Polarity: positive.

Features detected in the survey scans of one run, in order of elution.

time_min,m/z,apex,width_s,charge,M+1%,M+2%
3.62,607.552,3.8e3,3,2,39,-
3.62,687.432,3.4e3,1,2,54,-
3.62,809.736,3.1e3,2,-,-,-
3.62,660.572,3.0e3,2,2,47,-
3.63,767.748,3.2e3,3,3,155,-
3.64,646.576,1.3e4,3,2,44,-
3.64,272.933,1.1e4,8,-,-,-
3.64,646.325,9.0e3,3,2,120,-
3.64,856.807,8.9e3,3,3,141,-
3.64,861.763,5.8e3,3,3,81,-
3.64,829.447,3.7e3,2,2,60,-
3.64,830.461,3.2e3,3,-,-,-
3.64,692.383,3.0e3,3,-,-,-
3.64,829.695,3.0e3,3,-,-,-
3.64,709.446,3.0e3,2,2,67,-
3.64,312.151,2.9e3,2,-,-,-
3.64,416.316,4.2e3,3,-,-,-
3.64,736.398,3.4e3,3,2,53,-
3.64,652.595,3.1e3,3,-,-,-
3.65,233.202,1.4e4,2,-,-,-
3.65,639.341,3.3e3,3,-,-,-
3.65,798.420,1.0e4,2,-,-,-
3.65,331.205,9.8e3,2,1,17,-
3.65,638.935,6.8e3,2,-,-,-
3.65,798.165,5.4e3,2,2,152,-
3.65,798.921,4.9e3,3,-,-,-
3.65,794.423,4.5e3,3,2,57,-
3.65,768.417,4.0e3,3,-,-,-
3.65,724.394,4.0e3,2,2,46,-
3.65,631.346,3.8e3,3,-,-,-
3.65,756.159,3.7e3,2,2,59,-
3.65,756.410,3.7e3,2,-,-,-
3.65,794.673,3.6e3,2,-,-,-
3.65,631.547,3.3e3,2,-,-,-
3.66,425.215,2.1e4,3,1,19,-
3.66,639.137,6.5e3,2,-,-,-
3.66,638.735,5.1e3,2,1,21,-
3.66,234.203,4.6e3,3,-,-,-
3.66,731.460,3.5e3,2,2,67,-
3.66,298.043,3.1e3,10,-,-,-
3.66,703.573,3.7e3,25,1,57,-
3.68,231.907,6.7e3,44,-,-,-
3.68,737.401,1.7e4,3,-,-,-
3.68,884.679,1.6e4,2,1,7,-
3.68,884.881,1.5e4,2,-,-,-
3.68,737.237,1.4e4,3,3,105,-
3.68,884.480,1.3e4,2,1,19,-
3.68,885.077,1.0e4,3,-,-,-
3.68,737.737,9.8e3,2,-,-,-
3.68,885.281,5.6e3,3,-,-,-
3.68,737.066,5.6e3,2,1,48,-
3.68,884.279,5.0e3,3,-,-,-
3.68,743.728,3.8e3,2,3,71,-
3.68,690.786,3.4e3,3,-,-,-
3.68,892.265,3.3e3,2,-,-,-
3.68,892.469,3.1e3,2,-,-,-
3.69,863.229,2.9e3,3,-,-,-
3.69,342.079,6.7e3,2,-,-,-
3.70,272.933,1.1e4,21,-,-,-
3.71,123.040,1.5e4,314,-,-,-
3.71,677.293,3.5e3,3,2,68,-
3.71,658.321,3.0e3,3,2,66,-
3.73,552.352,3.2e3,2,3,78,-
3.73,282.903,4.6e3,52,-,-,-
3.73,591.315,4.2e3,2,1,42,-
3.73,173.929,3.0e3,237,-,-,-
3.74,752.667,1.0e4,3,2,51,-
3.74,444.310,9.1e3,2,1,26,-
3.74,752.413,6.0e3,2,2,145,-
3.74,167.548,3.5e3,24,-,-,-
3.74,752.661,9.7e3,2,2,53,-
3.76,837.455,1.0e4,3,-,-,-
3.76,837.656,9.0e3,2,-,-,-
3.76,837.254,7.5e3,2,-,-,-
3.76,837.854,5.7e3,2,-,-,-
3.76,838.059,3.8e3,2,-,-,-
3.76,837.054,3.6e3,2,-,-,-
3.77,264.121,8.1e3,3,-,-,-
3.77,768.235,5.7e3,3,3,77,-
3.77,946.504,3.4e3,3,-,-,-
3.77,946.705,3.4e3,3,-,-,-
3.77,762.246,2.2e4,3,-,-,-
3.77,761.580,1.6e4,3,1,46,-
3.77,914.698,1.1e4,3,-,-,-
3.77,913.692,9.5e3,3,-,-,-
3.77,257.979,7.3e3,2,-,-,-
3.77,921.682,6.2e3,2,-,-,-
3.77,921.482,5.1e3,2,1,25,-
3.77,768.067,4.9e3,3,3,122,-
3.77,773.415,4.5e3,2,-,-,-
3.77,773.163,4.5e3,2,2,58,-
3.77,922.084,3.9e3,3,-,-,-
3.77,788.924,3.3e3,2,2,48,-
3.77,918.487,2.9e3,3,-,-,-
3.78,914.496,2.0e4,3,-,-,-
3.78,921.884,5.8e3,3,-,-,-
3.79,658.561,1.7e4,3,-,-,-
3.79,822.699,1.4e4,3,-,-,-
3.79,657.959,1.3e4,3,1,26,-
3.79,658.764,9.3e3,3,-,-,-
3.79,548.801,9.0e3,3,-,-,-
3.79,548.634,8.9e3,3,3,65,-
3.79,822.197,7.9e3,3,1,59,-
3.79,548.465,5.4e3,3,2,108,-
3.79,549.134,4.0e3,2,-,-,-
3.79,672.569,3.1e3,3,-,-,-
3.79,833.445,3.0e3,2,-,-,-
3.79,686.575,2.0e4,3,-,-,-
3.79,686.775,1.8e4,3,-,-,-
3.79,822.446,1.3e4,3,2,68,-
3.79,385.147,9.0e3,2,-,-,-
3.79,665.948,3.4e3,2,-,-,-
3.79,672.368,3.2e3,3,-,-,-
3.80,572.314,1.4e4,3,3,75,-
3.80,686.976,1.4e4,3,-,-,-
3.80,572.481,1.3e4,3,-,-,-
3.80,686.376,1.0e4,3,1,37,-
3.80,687.176,8.0e3,3,-,-,-
3.80,857.968,7.9e3,3,2,64,-
3.80,572.146,6.5e3,3,-,-,-
3.80,572.816,5.4e3,3,-,-,-
3.80,857.716,4.8e3,3,2,168,-
3.80,665.748,3.5e3,3,-,-,-
3.80,387.170,2.3e4,2,1,16,-
3.80,425.214,5.0e3,3,-,-,-
3.80,312.136,3.6e3,3,-,-,-
3.81,758.569,1.4e4,23,-,-,-
3.82,118.121,8.3e3,12,-,-,-
3.82,365.193,7.5e3,3,1,15,-
3.83,231.908,7.2e3,30,-,-,-
3.83,315.178,5.9e3,3,-,-,-
3.83,204.174,4.6e3,2,-,-,-
3.83,704.648,2.0e4,3,2,51,-
3.83,704.897,1.7e4,3,-,-,-
3.83,704.397,1.2e4,3,1,34,-
3.83,414.335,1.2e4,2,1,29,-
3.83,271.916,3.1e3,11,-,-,-
3.84,274.968,3.0e3,5,-,-,-
3.85,742.407,7.7e3,3,2,144,-
3.86,742.657,1.2e4,3,2,54,-
3.86,594.327,5.0e3,3,-,-,-
3.86,594.528,4.5e3,3,-,-,-
3.86,732.554,3.3e3,19,-,-,-
3.86,168.023,3.2e3,125,-,-,-
3.86,867.270,3.1e3,3,-,-,-
3.86,594.129,3.0e3,3,-,-,-
3.86,239.966,1.3e4,231,-,-,-
3.86,866.872,5.7e3,2,-,-,-
3.86,866.669,4.6e3,3,-,-,-
3.86,867.069,4.2e3,3,-,-,-
3.86,398.761,4.1e3,23,-,-,-
3.86,389.252,3.3e3,4,-,-,-
3.86,778.174,3.2e3,2,2,76,-
3.87,759.572,6.0e3,23,-,-,-
3.87,274.965,3.1e3,14,-,-,-
3.88,260.070,9.9e3,2,-,-,-
3.88,218.151,5.6e3,138,-,-,-
3.88,409.120,3.2e3,3,-,-,-
3.89,193.119,6.1e3,3,-,-,-
3.89,690.571,3.7e3,3,-,-,-
3.89,688.874,4.6e3,3,2,45,-
3.90,918.490,3.7e3,3,-,-,-
3.90,688.624,3.2e3,2,2,127,-
3.90,782.566,4.9e3,25,1,45,-
3.91,407.202,6.4e3,8,1,20,-
3.92,663.864,5.5e3,2,-,-,-
3.92,663.612,4.7e3,3,2,44,-
3.92,884.145,3.5e3,3,3,155,-
3.92,663.362,3.2e3,3,-,-,-
3.93,783.422,1.2e4,3,2,62,-
3.93,783.170,7.7e3,3,2,148,-
3.93,626.941,5.7e3,3,-,-,-
3.93,627.343,3.9e3,3,-,-,-
3.93,732.668,3.6e3,3,2,111,-
3.93,698.878,3.6e3,3,2,112,-
3.93,626.740,3.5e3,3,-,-,-
3.93,738.405,3.4e3,3,-,-,-
3.93,738.151,3.4e3,3,2,54,-
3.93,627.140,5.2e3,3,-,-,-
3.93,699.132,5.1e3,2,2,51,-
3.93,655.554,4.9e3,2,-,-,-
3.93,655.354,4.6e3,2,-,-,-
3.93,818.939,4.4e3,3,2,59,-
3.93,732.923,4.3e3,3,2,62,-
3.93,655.756,3.1e3,3,-,-,-
3.94,760.582,1.7e4,24,-,-,-
3.94,732.915,5.2e3,2,2,52,-
3.94,310.200,3.7e3,2,-,-,-
3.94,784.583,5.9e3,24,-,-,-
3.96,391.207,1.4e4,4,1,22,-
3.96,399.769,4.8e3,29,-,-,-
3.96,772.032,3.4e3,3,-,-,-
3.96,643.529,3.2e3,3,-,-,-
3.96,771.828,3.1e3,3,-,-,-
3.97,710.634,5.7e3,3,-,-,-
3.97,946.837,3.7e3,3,3,123,-
3.97,710.378,3.6e3,3,2,124,-
3.97,671.968,4.8e3,3,-,-,-
3.97,783.573,2.9e3,7,-,-,-
3.98,671.765,3.9e3,2,-,-,-
